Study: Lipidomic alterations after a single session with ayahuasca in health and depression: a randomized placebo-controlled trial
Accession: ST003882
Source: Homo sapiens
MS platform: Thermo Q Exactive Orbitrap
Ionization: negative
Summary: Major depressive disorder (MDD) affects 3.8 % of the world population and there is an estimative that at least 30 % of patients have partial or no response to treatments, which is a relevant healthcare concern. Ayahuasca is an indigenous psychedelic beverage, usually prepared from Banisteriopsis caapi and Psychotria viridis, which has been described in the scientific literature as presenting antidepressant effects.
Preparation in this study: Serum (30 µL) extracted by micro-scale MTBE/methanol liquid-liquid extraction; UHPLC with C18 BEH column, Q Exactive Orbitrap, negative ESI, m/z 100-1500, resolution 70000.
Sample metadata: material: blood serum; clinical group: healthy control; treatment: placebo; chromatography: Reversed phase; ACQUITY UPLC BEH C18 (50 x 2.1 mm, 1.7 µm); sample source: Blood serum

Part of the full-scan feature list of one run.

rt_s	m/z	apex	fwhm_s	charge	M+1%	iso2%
142	573.8047	6.8e4	65	-	-	-
143	375.1660	6.7e4	14	-	-	-
144	146.9719	1.3e5	50	-	-	-
144	172.9655	8.7e4	12	-	-	-
145	376.9436	7.2e4	76	-	-	-
145	394.9028	6.2e4	48	-	-	-
145	259.1550	6.1e4	16	-	-	-
146	230.9345	6.0e4	13	-	-	-
147	172.1060	6.0e4	22	-	-	-
148	257.1031	6.8e4	71	-	-	-
148	351.2206	6.0e4	27	-	-	-
148	360.8789	6.0e4	15	-	-	-
148	141.0625	1.2e5	6	-	-	-
150	125.9000	6.9e4	7	-	-	-
150	223.0283	6.3e4	15	-	-	-
151	140.9719	1.4e5	21	-	-	-
151	329.1604	7.0e4	64	-	-	-
151	415.2335	6.7e4	12	-	-	-
151	370.9230	6.0e4	22	-	-	-
152	431.8348	7.7e4	81	-	-	-
152	122.0248	6.1e4	52	-	-	-
154	452.8726	8.3e4	57	-	-	-
154	301.1656	7.1e4	17	-	-	-
154	113.0244	6.9e4	53	-	-	-
154	225.1131	6.8e4	27	-	-	-
154	129.0193	1.1e5	78	-	-	-
154	113.0608	9.7e4	15	-	-	-
154	301.0775	7.0e4	42	-	-	-
155	372.8650	1.7e5	68	-	-	-
155	253.1443	6.6e4	10	-	-	-
155	381.0326	6.3e4	21	-	-	-
156	172.9499	8.2e4	22	-	-	-
157	141.0262	7.8e4	73	-	-	-
157	516.8093	6.4e4	51	-	-	-
157	125.8998	7.6e4	13	-	-	-
160	141.0627	1.1e5	4	-	-	-
160	327.1805	7.7e4	45	-	-	-
160	436.8575	9.4e4	4	-	-	-
160	392.8507	8.3e4	69	-	-	-
160	267.2329	6.3e4	16	-	-	-
161	494.8278	1.2e5	73	-	-	-
163	139.0765	6.6e4	13	-	-	-
164	173.0454	7.7e4	79	-	-	-
165	205.1597	2.9e5	5	-	-	-
165	371.1701	7.8e4	19	-	-	-
165	412.8243	6.3e4	39	-	-	-
166	431.2282	6.2e4	50	-	-	-
166	174.9469	6.3e4	30	-	-	-
167	141.0608	1.4e5	9	-	-	-
167	251.1481	7.7e4	47	-	-	-
167	125.9000	6.5e4	7	-	-	-
168	294.9424	8.4e4	49	-	-	-
168	628.7458	7.6e4	54	-	-	-
168	318.0365	6.9e4	29	-	-	-
168	172.9509	6.6e4	8	-	-	-
168	172.1061	6.4e4	16	-	-	-
169	435.8607	1.5e5	66	-	-	-
169	141.0114	2.9e5	15	-	-	-
169	140.9725	1.4e5	12	-	-	-
169	146.9184	7.2e4	27	-	-	-
170	430.8353	2.0e5	59	-	-	-
170	274.8793	8.8e4	30	-	-	-
171	508.8124	1.3e5	78	-	-	-
171	339.2901	7.4e4	93	-	-	-
171	213.1132	7.2e4	30	-	-	-
171	229.1443	7.3e4	76	-	-	-
171	136.0165	6.6e4	11	-	-	-
172	432.8324	6.1e4	16	-	-	-
173	371.8680	2.3e5	85	-	-	-
173	350.8499	7.7e4	67	-	-	-
174	512.8383	1.4e5	70	-	-	-
174	376.8910	1.2e5	41	-	-	-
176	141.0616	1.3e5	12	-	-	-
176	117.0193	7.3e4	52	-	-	-
176	371.1701	6.5e4	10	-	-	-
177	141.0112	2.9e5	44	-	-	-
177	572.8051	1.4e5	53	-	-	-
177	172.9500	9.5e4	8	-	-	-
177	235.9208	8.9e4	59	-	-	-
177	290.8834	7.0e4	73	-	-	-
177	238.9939	6.2e4	10	-	-	-
177	550.7687	6.3e4	73	-	-	-
177	286.9508	6.2e4	48	-	-	-
178	253.1443	6.2e4	36	-	-	-
179	448.8459	1.2e5	59	-	-	-
179	182.9885	6.3e4	5	-	-	-
180	122.0328	8.3e4	25	-	-	-
181	212.9283	6.7e4	48	-	-	-
181	147.9701	6.2e4	54	-	-	-
182	171.0662	8.1e4	62	-	-	-
182	172.9498	7.4e4	3	-	-	-
183	146.9597	1.3e5	21	-	-	-
183	165.0191	7.0e4	76	-	-	-
183	471.8823	6.5e4	18	-	-	-
183	357.1917	7.0e4	81	-	-	-
183	509.8121	6.6e4	33	-	-	-
183	149.0093	6.5e4	22	-	-	-
184	146.9717	1.4e5	8	-	-	-
184	493.3383	6.6e4	17	-	-	-
185	141.0626	1.3e5	8	-	-	-
185	139.0231	8.6e4	26	-	-	-
185	249.1495	6.8e4	17	-	-	-
185	337.2361	6.7e4	13	-	-	-
186	172.9498	6.5e4	5	-	-	-
186	116.0798	6.5e4	69	-	-	-
186	230.9345	6.4e4	33	-	-	-
186	227.0924	6.2e4	9	-	-	-
186	216.9879	6.1e4	4	-	-	-
186	146.9184	6.9e4	14	-	-	-
186	310.9563	6.2e4	12	-	-	-
187	258.9162	6.2e4	22	-	-	-
188	225.1129	7.7e4	14	-	-	-
188	169.9359	6.4e4	47	-	-	-
188	276.9683	6.2e4	8	-	-	-
189	347.1712	1.7e5	5	-	-	-
189	217.0861	9.2e4	4	-	-	-
189	426.8525	6.6e4	27	-	-	-
189	337.1426	1.2e5	6	-	-	-
189	352.8569	7.8e4	75	-	-	-
189	117.0557	6.9e4	144	-	-	-
190	393.9040	2.1e5	151	-	-	-
190	345.1553	7.2e4	113	-	-	-
190	167.0713	6.8e4	31	-	-	-
191	358.9501	7.6e4	11	-	-	-
191	280.2362	6.4e4	10	-	-	-
191	125.8998	1.2e5	8	-	-	-
191	211.9311	9.7e4	47	-	-	-
191	259.1186	7.7e4	4	-	-	-
191	375.1659	6.3e4	15	-	-	-
191	261.1342	6.2e4	5	-	-	-
192	111.0200	7.0e4	59	-	-	-
192	357.9745	6.7e4	60	-	-	-
192	318.0366	6.5e4	13	-	-	-
193	452.2936	8.7e4	57	-	-	-
194	259.1552	7.6e4	14	-	-	-
194	410.1619	6.5e4	7	-	-	-
194	147.0135	8.0e4	21	-	-	-
194	231.9432	7.7e4	7	-	-	-
194	329.1604	7.2e4	12	-	-	-
194	574.9658	7.0e4	5	-	-	-
194	519.2792	6.7e4	33	-	-	-
194	172.1058	6.7e4	9	-	-	-
195	547.8626	1.5e5	40	-	-	-
195	424.8560	1.3e5	81	-	-	-
195	434.9318	1.3e5	29	-	-	-
196	146.9718	1.4e5	13	-	-	-
196	245.1029	6.4e4	30	-	-	-
197	140.9733	1.2e5	12	-	-	-
197	141.0626	1.0e5	7	-	-	-
197	510.9180	7.8e4	10	-	-	-
197	387.2024	6.3e4	22	-	-	-
197	169.1233	6.3e4	14	-	-	-
197	375.1660	6.1e4	7	-	-	-
197	538.9981	1.8e5	45	-	-	-
197	216.9190	1.7e5	7	-	-	-
197	189.9795	9.8e4	10	-	-	-
197	216.9850	8.3e4	10	-	-	-
197	470.2615	6.2e4	36	-	-	-
198	348.8754	2.3e5	131	1	22	-
198	532.9812	1.9e5	29	-	-	-
198	175.0975	8.0e4	232	-	-	-
198	432.8319	7.9e4	5	-	-	-
198	329.9582	6.3e4	3	-	-	-
199	217.0199	8.5e4	10	-	-	-
199	353.9290	7.6e4	20	-	-	-
199	215.1650	6.8e4	28	-	-	-
199	123.0564	6.6e4	119	-	-	-
199	376.9438	6.1e4	13	-	-	-
199	122.0247	6.0e4	4	-	-	-
199	331.1762	6.0e4	10	-	-	-
200	289.9084	1.6e5	99	-	-	-
200	472.9168	8.7e4	36	-	-	-
200	396.1458	7.1e4	58	-	-	-
200	442.9795	1.7e5	10	-	-	-
200	271.9254	7.6e4	11	-	-	-
201	301.0105	1.1e5	38	-	-	-
201	219.9990	1.1e5	24	-	-	-
201	274.9621	7.5e4	60	-	-	-
202	412.8948	2.0e5	30	-	-	-
202	490.8730	9.8e4	48	-	-	-
202	286.9508	8.4e4	26	-	-	-
202	118.9182	8.0e4	30	-	-	-
202	285.1346	6.0e4	9	-	-	-
203	224.9927	1.4e5	37	-	-	-
203	127.0764	7.9e4	124	-	-	-
203	471.8823	7.7e4	20	-	-	-
203	209.0043	7.6e4	8	-	-	-
203	188.9718	6.9e4	17	-	-	-
203	225.1493	6.6e4	13	-	-	-
203	194.9556	2.4e5	44	-	-	-
203	216.9161	2.0e5	7	-	-	-
203	347.8780	1.0e5	41	-	-	-
203	227.1290	9.6e4	12	-	-	-
203	183.0329	6.8e4	7	-	-	-
204	330.9469	1.6e5	43	-	-	-
204	230.9344	8.9e4	42	-	-	-
204	470.2859	8.8e4	14	-	-	-
204	271.2280	8.3e4	33	-	-	-
204	258.9162	7.6e4	7	-	-	-
205	216.9942	3.8e5	37	-	-	-
205	284.0300	3.4e5	24	1	19	-
205	174.9923	3.0e5	50	-	-	-
205	203.9827	2.1e5	23	-	-	-
205	269.0130	2.0e5	23	-	-	-
205	237.9503	1.3e5	123	-	-	-
205	222.9764	1.2e5	17	-	-	-
205	428.9147	1.1e5	26	-	-	-
205	194.9817	9.4e4	29	-	-	-
205	476.9843	2.9e5	17	-	-	-
205	217.0879	2.3e5	16	-	-	-
205	216.9886	2.0e5	20	-	-	-
205	314.9803	1.8e5	101	-	-	-
205	614.9839	1.7e5	26	-	-	-
205	157.0355	1.5e5	21	-	-	-
205	217.0210	1.3e5	16	-	-	-
205	276.9311	1.3e5	41	-	-	-
205	344.0384	1.3e5	13	-	-	-
205	315.9156	1.2e5	25	-	-	-
205	178.9782	9.3e4	25	-	-	-
205	468.8365	8.6e4	52	-	-	-
205	309.0317	8.5e4	21	-	-	-
205	316.9122	7.9e4	25	-	-	-
205	345.1552	7.2e4	12	-	-	-
205	403.1969	6.3e4	4	-	-	-
205	327.1806	6.2e4	10	-	-	-
206	256.9458	3.8e5	34	-	-	-
206	392.8924	1.2e5	7	-	-	-
206	301.0262	6.5e4	4	-	-	-
207	400.9980	3.0e5	38	1	18	-
207	314.9155	2.9e5	25	-	-	-
207	330.8925	2.8e5	52	-	-	-
207	365.0313	2.2e5	22	-	-	-
207	176.9808	2.0e5	20	-	-	-
207	217.0170	1.7e5	44	-	-	-
207	302.9989	1.7e5	16	-	-	-
207	159.0148	1.5e5	14	-	-	-
207	279.0391	9.8e4	23	-	-	-
207	212.9284	9.2e4	30	-	-	-
207	427.0017	7.0e4	17	-	-	-
207	443.0153	6.9e4	10	-	-	-
208	344.9988	2.6e5	18	-	-	-
208	457.9982	1.1e5	16	-	-	-
208	125.9000	1.0e5	14	-	-	-
208	477.9858	8.4e4	18	-	-	-
208	243.1600	8.1e4	40	-	-	-
208	229.1441	6.8e4	5	-	-	-
208	223.0279	6.1e4	37	-	-	-
208	327.1447	6.0e4	4	-	-	-
208	318.9949	4.1e5	23	1	19	-
208	343.0368	3.9e5	12	-	-	-
208	379.0036	3.5e5	12	1	38	-
208	360.9764	3.1e5	36	-	-	-
208	517.0036	2.2e5	17	-	-	-
208	216.9887	1.9e5	21	-	-	-
208	345.0341	1.2e5	9	-	-	-
208	599.0065	9.3e4	14	-	-	-
208	223.7981	7.5e4	12	-	-	-
208	351.2205	7.3e4	43	-	-	-
208	368.9028	7.2e4	12	-	-	-
208	352.8570	7.1e4	4	-	-	-
208	205.0273	6.8e4	6	-	-	-
209	217.0117	4.2e5	35	-	-	-
209	255.9485	4.0e5	24	-	-	-
209	441.0176	3.6e5	15	1	28	-
209	361.0111	3.1e5	15	-	-	-
209	216.9186	2.0e5	15	-	-	-
209	408.8695	1.7e5	47	-	-	-
209	378.9849	1.6e5	18	-	-	-
209	568.9476	9.9e4	24	-	-	-
209	501.0259	9.1e4	11	-	-	-
209	136.0165	8.8e4	10	-	-	-
209	253.1443	8.0e4	57	-	-	-
209	189.9794	7.9e4	15	-	-	-
209	161.0454	7.7e4	32	-	-	-
209	425.0400	7.7e4	10	-	-	-
209	418.9544	7.0e4	9	-	-	-
209	493.3391	6.8e4	10	-	-	-
209	200.9501	6.4e4	15	-	-	-
209	492.9615	6.4e4	11	-	-	-
210	390.9136	2.7e5	40	-	-	-
210	336.9516	1.9e5	26	-	-	-
210	190.8945	1.8e5	149	-	-	-
210	206.9804	8.4e4	31	-	-	-
210	178.9506	6.7e4	19	-	-	-
211	194.9280	1.0e5	60	-	-	-
211	184.0101	9.6e4	11	-	-	-
211	550.8396	8.6e4	56	-	-	-
211	523.0204	8.2e4	23	-	-	-
211	122.0328	7.1e4	28	-	-	-
211	285.0260	3.1e5	27	-	-	-
211	295.9201	2.6e5	98	-	-	-
211	233.9786	1.1e5	9	-	-	-
211	478.9832	1.0e5	14	-	-	-
211	188.0050	7.4e4	20	-	-	-
211	251.1481	6.7e4	21	-	-	-
211	415.2335	6.7e4	13	-	-	-
212	271.2281	7.9e4	4	-	-	-
212	122.0247	7.7e4	19	-	-	-
212	361.1866	6.6e4	4	-	-	-
212	354.9076	6.2e4	12	-	-	-
212	117.0557	6.2e4	10	-	-	-
213	264.9460	2.3e5	29	-	-	-
213	271.9256	7.2e4	19	-	-	-
213	301.0018	6.8e4	29	-	-	-
213	301.0776	6.5e4	13	-	-	-
213	139.0230	6.2e4	13	-	-	-
213	249.1495	6.1e4	19	-	-	-
214	334.8965	3.9e5	134	-	-	-
214	165.0408	6.7e4	8	-	-	-
214	217.0897	1.8e5	11	-	-	-
214	146.9711	1.2e5	8	-	-	-
214	339.2900	8.1e4	25	-	-	-
214	412.9371	6.3e4	20	-	-	-
215	157.9941	8.2e4	6	-	-	-
215	188.9718	7.8e4	33	-	-	-
216	373.8974	3.4e5	97	-	-	-
216	451.8749	1.5e5	66	-	-	-
216	257.9457	6.8e4	10	-	-	-
216	270.9344	6.0e4	6	-	-	-
216	140.9721	1.3e5	25	-	-	-
216	355.0104	1.1e5	15	-	-	-
216	529.8518	6.8e4	15	-	-	-
217	268.9013	2.7e5	171	-	-	-
217	470.8846	1.0e5	29	-	-	-
217	258.9161	8.1e4	6	-	-	-
217	183.0046	7.6e4	13	-	-	-
217	299.1496	6.1e4	5	-	-	-
218	203.9907	1.8e5	63	-	-	-
218	352.9485	9.0e4	65	-	-	-
218	111.0200	6.7e4	6	-	-	-
219	287.9114	4.2e5	168	-	-	-
219	433.9549	1.6e5	124	-	-	-
219	131.0613	8.3e4	64	-	-	-
219	169.1233	7.3e4	12	-	-	-
219	470.2864	7.0e4	5	-	-	-
219	352.8569	6.6e4	60	-	-	-
219	294.1789	6.4e4	10	-	-	-
219	443.8661	6.2e4	7	-	-	-
220	366.8857	3.3e5	170	-	-	-
220	236.9531	1.6e5	52	-	-	-
220	270.8984	1.3e5	108	-	-	-
220	444.8636	1.1e5	83	-	-	-
220	357.1917	6.2e4	17	-	-	-
221	469.8851	3.1e5	123	-	-	-
221	217.0871	1.7e5	14	-	-	-
221	402.9961	7.7e4	10	-	-	-
221	259.1188	7.0e4	13	-	-	-
221	165.0192	6.3e4	19	-	-	-
221	217.1081	6.1e4	12	-	-	-
222	141.0113	2.8e5	15	-	-	-
222	467.3111	2.4e5	4	-	-	-
222	146.9597	1.2e5	10	-	-	-
222	412.9501	1.1e5	43	-	-	-
222	136.9359	6.8e4	37	-	-	-
222	401.2177	6.8e4	13	-	-	-
222	418.9128	6.5e4	16	-	-	-
222	211.9313	1.0e5	39	-	-	-
222	426.8528	8.5e4	41	-	-	-
222	494.8276	7.5e4	6	-	-	-
222	127.0764	7.1e4	12	-	-	-
222	470.2611	6.8e4	29	-	-	-
222	231.0872	6.7e4	17	-	-	-
222	172.9500	6.7e4	14	-	-	-
223	367.8855	8.3e4	22	-	-	-
223	452.8733	8.1e4	28	-	-	-
223	568.9477	7.8e4	9	-	-	-
223	396.8760	6.8e4	15	-	-	-
223	229.0445	6.6e4	36	-	-	-
224	125.9000	1.3e5	35	-	-	-
224	221.0665	7.4e4	18	-	-	-
225	223.7983	9.5e4	18	-	-	-
225	410.1618	7.2e4	18	-	-	-
225	153.0920	7.1e4	21	-	-	-
225	141.0119	2.4e5	16	-	-	-
226	269.9008	6.3e4	7	-	-	-
227	146.9710	1.4e5	43	-	-	-
227	318.0367	7.6e4	11	-	-	-
227	215.1651	6.6e4	19	-	-	-
227	412.8739	1.8e5	17	-	-	-
227	336.8935	1.5e5	83	-	-	-
227	572.8047	9.3e4	101	-	-	-
227	443.8659	7.1e4	12	-	-	-
228	521.2364	7.0e4	7	-	-	-
228	220.0105	6.7e4	10	-	-	-
229	385.9703	1.7e5	119	-	-	-
229	414.8721	1.0e5	48	-	-	-
229	431.2283	1.0e5	4	-	-	-
229	396.1458	8.9e4	7	-	-	-
229	217.1079	7.3e4	5	-	-	-
229	274.8794	7.2e4	21	-	-	-
229	240.9454	6.5e4	13	-	-	-
230	146.9598	1.3e5	12	-	-	-
230	117.0558	6.8e4	8	-	-	-
230	206.9803	6.3e4	39	-	-	-
230	256.9193	1.5e5	125	-	-	-
230	213.1135	7.7e4	25	-	-	-
230	114.9362	7.4e4	5	-	-	-
231	172.9501	6.7e4	34	-	-	-
232	248.0798	1.2e5	25	-	-	-
233	141.0113	2.7e5	12	-	-	-
